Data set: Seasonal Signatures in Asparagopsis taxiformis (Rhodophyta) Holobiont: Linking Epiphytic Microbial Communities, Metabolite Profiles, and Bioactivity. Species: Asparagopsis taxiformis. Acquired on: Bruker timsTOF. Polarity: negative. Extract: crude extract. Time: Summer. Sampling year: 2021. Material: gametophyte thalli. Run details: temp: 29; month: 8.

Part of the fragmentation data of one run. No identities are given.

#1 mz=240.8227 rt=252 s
116.894 | 93
118.891 | 100

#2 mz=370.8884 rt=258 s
126.905 | 100
154.931 | 44
156.925 | 34
226.833 | 15

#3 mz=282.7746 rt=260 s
126.904 | 100

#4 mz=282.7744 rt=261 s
126.906 | 100

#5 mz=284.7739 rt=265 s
126.905 | 100
212.951 | 14

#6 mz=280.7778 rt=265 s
114.895 | 100

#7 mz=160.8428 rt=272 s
160.843 | 100

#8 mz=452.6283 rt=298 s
126.905 | 30
226.833 | 38
228.833 | 100
230.831 | 54
292.782 | 14
292.796 | 22

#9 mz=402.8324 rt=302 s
126.905 | 100
343.820 | 10
402.833 | 40

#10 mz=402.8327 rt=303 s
126.905 | 100
275.925 | 8
402.834 | 64

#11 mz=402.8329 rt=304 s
126.905 | 100
286.934 | 11
402.834 | 77

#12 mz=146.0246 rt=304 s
144.964 | 100

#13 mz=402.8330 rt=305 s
126.905 | 100
343.821 | 10
362.967 | 9
402.831 | 87

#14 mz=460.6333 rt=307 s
126.905 | 100
253.839 | 20
379.714 | 18
428.862 | 21

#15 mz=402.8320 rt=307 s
126.904 | 45
402.833 | 100

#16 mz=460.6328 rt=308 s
126.904 | 100
136.053 | 33
240.834 | 36
252.750 | 49
330.745 | 33

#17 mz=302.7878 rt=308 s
230.804 | 100

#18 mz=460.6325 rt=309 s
126.905 | 100
156.928 | 70
301.792 | 33

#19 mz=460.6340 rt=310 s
126.906 | 100
184.821 | 32
238.836 | 26
336.853 | 27

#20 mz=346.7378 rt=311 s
126.903 | 100
274.754 | 99
276.751 | 38

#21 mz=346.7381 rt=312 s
126.905 | 100
274.740 | 25
274.753 | 89
276.752 | 23

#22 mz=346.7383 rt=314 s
126.905 | 39
274.753 | 100
276.753 | 20

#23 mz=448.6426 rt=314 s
126.905 | 100

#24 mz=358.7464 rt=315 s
160.840 | 50
252.752 | 100

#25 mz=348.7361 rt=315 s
126.905 | 57
276.750 | 100

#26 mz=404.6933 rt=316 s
126.906 | 100
160.841 | 61
246.810 | 62

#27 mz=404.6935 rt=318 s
126.904 | 100
238.753 | 78
240.750 | 21
244.843 | 24

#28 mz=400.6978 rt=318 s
126.905 | 100
218.957 | 35

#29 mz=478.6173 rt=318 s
126.905 | 80
418.196 | 100

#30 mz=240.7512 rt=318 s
222.071 | 100
223.063 | 100

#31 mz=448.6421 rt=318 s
126.905 | 100
128.890 | 65
162.056 | 65
162.854 | 76
296.023 | 51

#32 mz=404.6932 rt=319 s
160.845 | 21
236.755 | 36
238.753 | 100

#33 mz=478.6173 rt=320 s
126.904 | 90
190.094 | 47
418.201 | 100
419.195 | 37

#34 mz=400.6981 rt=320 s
126.906 | 100

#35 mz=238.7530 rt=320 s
126.905 | 10
162.989 | 11
221.066 | 100

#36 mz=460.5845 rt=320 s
126.902 | 100
126.907 | 98
296.928 | 92

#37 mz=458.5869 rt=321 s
126.905 | 100
300.793 | 22

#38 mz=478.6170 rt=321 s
126.907 | 44
163.087 | 34
190.098 | 28
418.199 | 100
419.208 | 26

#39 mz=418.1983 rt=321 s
126.905 | 51
163.088 | 56
418.195 | 100

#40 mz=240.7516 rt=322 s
206.035 | 100
221.060 | 95

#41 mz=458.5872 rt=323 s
126.903 | 100
214.950 | 31
250.752 | 31
252.752 | 33

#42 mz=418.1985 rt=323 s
126.905 | 100
163.087 | 28
190.099 | 44
418.195 | 59

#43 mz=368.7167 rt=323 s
234.041 | 86
303.006 | 100

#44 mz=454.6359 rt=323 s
126.905 | 100

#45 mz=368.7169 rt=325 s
126.905 | 100

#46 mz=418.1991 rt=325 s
118.042 | 34
126.905 | 66
163.090 | 63
190.098 | 38
347.166 | 35
373.240 | 62
418.203 | 100

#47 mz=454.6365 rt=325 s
126.904 | 100

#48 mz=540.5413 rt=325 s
126.905 | 58
140.883 | 31
154.931 | 42
182.822 | 37
250.753 | 61
252.751 | 100
299.788 | 51
332.745 | 34
538.539 | 33
540.543 | 51

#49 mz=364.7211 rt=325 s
126.906 | 100

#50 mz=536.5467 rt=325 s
126.907 | 100
248.756 | 34
250.754 | 53
330.743 | 30
338.719 | 30

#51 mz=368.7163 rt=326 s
126.904 | 100

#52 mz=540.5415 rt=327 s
126.905 | 100
162.854 | 52
250.755 | 66
252.750 | 90
330.743 | 32
540.536 | 36

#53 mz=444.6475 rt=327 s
284.795 | 100

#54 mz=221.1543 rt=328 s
220.147 | 92
221.156 | 100

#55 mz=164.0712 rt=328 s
121.054 | 100

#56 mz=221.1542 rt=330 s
205.123 | 56
221.156 | 100

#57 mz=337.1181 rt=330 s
190.052 | 100

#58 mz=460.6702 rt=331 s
126.904 | 100
341.018 | 18

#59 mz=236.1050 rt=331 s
177.091 | 100

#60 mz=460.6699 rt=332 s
126.904 | 100
126.932 | 24

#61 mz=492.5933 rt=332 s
126.904 | 100
160.854 | 58
206.804 | 76
208.802 | 38
284.940 | 29
334.798 | 32

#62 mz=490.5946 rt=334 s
126.905 | 71
183.023 | 86
311.158 | 100

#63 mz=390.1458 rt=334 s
121.028 | 100
122.033 | 29
126.904 | 75
128.050 | 35
130.064 | 47
156.045 | 54
185.070 | 88
197.071 | 59
215.082 | 52
307.108 | 33

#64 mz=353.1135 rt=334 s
116.051 | 100

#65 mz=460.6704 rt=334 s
126.906 | 100
216.930 | 45

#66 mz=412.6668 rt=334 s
126.905 | 100
197.072 | 52
223.094 | 37
237.063 | 73
311.071 | 47

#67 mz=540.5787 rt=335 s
126.905 | 100

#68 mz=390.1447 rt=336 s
116.050 | 58
121.031 | 99
128.050 | 59
156.046 | 70
158.846 | 57
162.057 | 49
185.071 | 41
187.087 | 39
190.050 | 43
215.082 | 100

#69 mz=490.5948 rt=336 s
126.905 | 100
332.759 | 29

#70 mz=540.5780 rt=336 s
126.904 | 100
164.848 | 54
212.914 | 38
214.949 | 28
250.751 | 43
252.752 | 71

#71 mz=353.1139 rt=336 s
126.906 | 100

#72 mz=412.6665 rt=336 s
115.651 | 100

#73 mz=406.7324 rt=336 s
126.906 | 98
158.846 | 17
162.843 | 17
229.062 | 16
234.093 | 41
241.062 | 18
246.937 | 17
259.070 | 17
305.094 | 100
306.094 | 20

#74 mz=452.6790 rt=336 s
121.027 | 33
126.905 | 100
130.068 | 19
156.045 | 40
197.071 | 35
202.051 | 29
203.053 | 22
215.084 | 35
216.086 | 55
320.111 | 33

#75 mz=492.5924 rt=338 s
126.904 | 100
224.917 | 15
238.750 | 15
332.741 | 16

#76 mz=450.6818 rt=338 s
121.028 | 54
126.904 | 18
156.046 | 56
162.056 | 31
190.050 | 18
197.072 | 26
202.049 | 23
215.082 | 100
307.109 | 18
319.108 | 25

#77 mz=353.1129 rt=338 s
126.903 | 100

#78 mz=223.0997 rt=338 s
223.100 | 100

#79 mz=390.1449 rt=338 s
126.904 | 100
146.059 | 36
156.046 | 29
160.843 | 39
185.074 | 29
197.071 | 40
215.085 | 44
225.938 | 32

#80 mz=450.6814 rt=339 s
116.050 | 35
121.029 | 62
126.904 | 96
130.066 | 25
156.045 | 66
162.055 | 39
197.072 | 21
215.082 | 100
307.108 | 36
319.108 | 47

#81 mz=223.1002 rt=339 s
223.099 | 100

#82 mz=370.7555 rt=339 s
126.904 | 100
132.996 | 20

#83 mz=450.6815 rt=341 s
116.050 | 11
121.029 | 15
126.904 | 100
156.044 | 14
162.935 | 13
202.051 | 17
215.082 | 46
307.107 | 14
308.110 | 10
319.110 | 17

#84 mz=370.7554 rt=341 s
158.845 | 100

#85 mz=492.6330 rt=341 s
126.905 | 100
332.764 | 32

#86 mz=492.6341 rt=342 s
126.904 | 100

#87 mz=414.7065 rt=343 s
371.225 | 100

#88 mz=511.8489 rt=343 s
126.905 | 100
511.852 | 33

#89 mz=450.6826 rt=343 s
112.983 | 15
126.904 | 100
156.045 | 29
160.843 | 17
215.081 | 52
337.122 | 16

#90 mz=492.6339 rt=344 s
126.905 | 100
240.792 | 19
298.813 | 17
298.821 | 16

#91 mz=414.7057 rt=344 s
126.905 | 100
189.128 | 55
215.140 | 51

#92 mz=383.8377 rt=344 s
126.906 | 100
180.970 | 39
383.836 | 44

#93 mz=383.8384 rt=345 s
126.905 | 100
383.839 | 58

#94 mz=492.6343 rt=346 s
126.905 | 100
238.834 | 38
250.832 | 31
298.823 | 32
434.135 | 20

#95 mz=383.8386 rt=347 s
126.905 | 40
383.838 | 100

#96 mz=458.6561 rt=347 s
126.906 | 100
371.163 | 27

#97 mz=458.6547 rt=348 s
126.904 | 100
385.755 | 44

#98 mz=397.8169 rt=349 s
115.040 | 28
126.904 | 52
138.066 | 28
149.133 | 31
220.943 | 36
242.917 | 29
397.820 | 100

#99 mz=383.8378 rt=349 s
126.904 | 100
383.843 | 72

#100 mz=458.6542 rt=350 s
126.901 | 46
126.906 | 100
379.247 | 63
